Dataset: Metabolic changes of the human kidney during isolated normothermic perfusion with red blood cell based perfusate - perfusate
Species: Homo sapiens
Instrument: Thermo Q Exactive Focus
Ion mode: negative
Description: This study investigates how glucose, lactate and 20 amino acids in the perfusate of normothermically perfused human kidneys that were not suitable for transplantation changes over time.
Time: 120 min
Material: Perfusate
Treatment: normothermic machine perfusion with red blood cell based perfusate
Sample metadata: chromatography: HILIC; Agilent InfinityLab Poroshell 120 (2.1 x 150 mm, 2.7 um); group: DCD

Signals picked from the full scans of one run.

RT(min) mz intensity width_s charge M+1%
11.39 95.980 8.2e4 31 - -
11.39 110.985 8.0e4 19 - -
11.39 388.999 7.8e4 10 1 22
11.39 159.077 5.1e4 4 - -
11.39 271.064 5.0e4 13 - -
11.39 226.072 3.5e4 12 - -
11.40 790.242 4.0e4 9 1 42
11.40 566.157 3.2e4 7 - -
11.40 155.065 3.3e4 21 - -
11.41 167.983 8.0e4 39 - -
11.41 142.979 6.7e4 15 - -
11.41 159.030 5.0e4 24 - -
11.41 615.174 5.0e4 20 - -
11.41 229.001 2.9e4 22 - -
11.42 98.972 2.2e5 18 - -
11.42 247.989 5.6e4 11 - -
11.42 151.026 3.2e4 17 - -
11.42 645.187 3.0e4 17 - -
11.42 161.913 3.0e4 10 - -
11.42 96.986 3.5e4 7 - -
11.43 159.077 4.9e4 3 - -
11.43 331.114 3.2e4 10 - -
11.45 190.035 7.8e4 15 - -
11.46 163.024 2.6e5 26 - -
11.46 210.991 5.7e4 18 - -
11.46 304.067 2.9e4 17 - -
11.47 119.000 4.9e4 11 - -
11.47 122.032 3.2e4 3 - -
11.48 196.976 2.7e5 11 - -
11.48 303.083 4.8e4 10 - -
11.48 159.077 4.1e4 2 - -
11.48 427.007 3.3e4 10 - -
11.48 236.023 2.9e4 11 - -
11.48 202.035 9.6e4 17 - -
11.49 189.088 5.2e4 9 - -
11.50 100.985 6.3e4 20 - -
11.50 388.084 4.4e4 7 - -
11.50 125.900 3.7e4 13 - -
11.50 271.093 1.7e5 9 - -
11.50 311.085 7.2e4 9 - -
11.50 576.189 6.0e4 8 - -
11.50 601.138 5.0e4 9 - -
11.50 403.076 3.8e4 9 - -
11.51 389.029 4.6e4 8 - -
11.51 96.986 3.5e4 5 - -
11.52 156.001 2.6e5 198 - -
11.52 191.056 8.5e4 18 - -
11.52 159.077 3.8e4 6 - -
11.52 225.008 3.4e4 12 - -
11.53 290.088 1.9e5 9 - -
11.53 96.977 4.8e4 16 - -
11.53 455.081 1.8e5 8 - -
11.53 96.976 1.1e5 30 - -
11.53 162.040 8.0e4 11 - -
11.53 386.049 7.7e4 8 - -
11.53 196.902 6.8e4 9 - -
11.53 184.994 4.5e4 37 - -
11.53 218.030 3.9e4 8 - -
11.54 142.996 6.6e4 36 - -
11.54 272.883 5.3e4 4 - -
11.54 368.039 4.2e4 9 - -
11.54 252.924 3.3e4 7 - -
11.54 374.068 3.0e4 4 - -
11.55 168.050 1.1e5 40 - -
11.55 176.064 5.0e4 14 - -
11.55 157.014 3.0e4 7 - -
11.55 158.993 1.4e5 13 - -
11.55 176.935 1.1e5 7 - -
11.55 371.085 5.9e4 8 - -
11.55 204.015 5.1e4 4 - -
11.55 431.016 4.3e4 6 - -
11.56 178.972 1.9e5 9 - -
11.56 195.905 1.8e5 8 - -
11.56 175.024 1.6e5 9 - -
11.56 254.913 1.0e5 5 - -
11.56 367.046 6.3e4 10 - -
11.56 246.950 6.3e4 8 - -
11.56 216.853 4.3e4 7 - -
11.56 159.965 4.2e4 7 - -
11.56 306.082 4.1e4 10 - -
11.56 193.035 3.0e4 23 - -
11.57 373.065 2.5e5 7 - -
11.57 167.057 1.3e5 76 - -
11.57 178.951 7.4e4 5 - -
11.57 284.919 5.2e4 10 - -
11.57 189.004 4.2e4 13 - -
11.57 216.928 4.2e4 6 - -
11.57 370.053 2.9e4 5 - -
11.57 274.872 1.4e5 5 - -
11.57 258.877 7.2e4 5 - -
11.57 192.911 6.8e4 8 - -
11.57 288.949 4.2e4 3 - -
11.57 439.085 4.1e4 6 - -
11.57 210.910 4.1e4 12 - -
11.57 203.019 3.9e4 6 - -
11.57 125.900 3.6e4 4 - -
11.57 456.084 2.9e4 8 - -
11.58 197.895 9.7e4 5 1 14
11.58 181.900 8.3e4 4 - -
11.58 238.918 6.4e4 4 - -
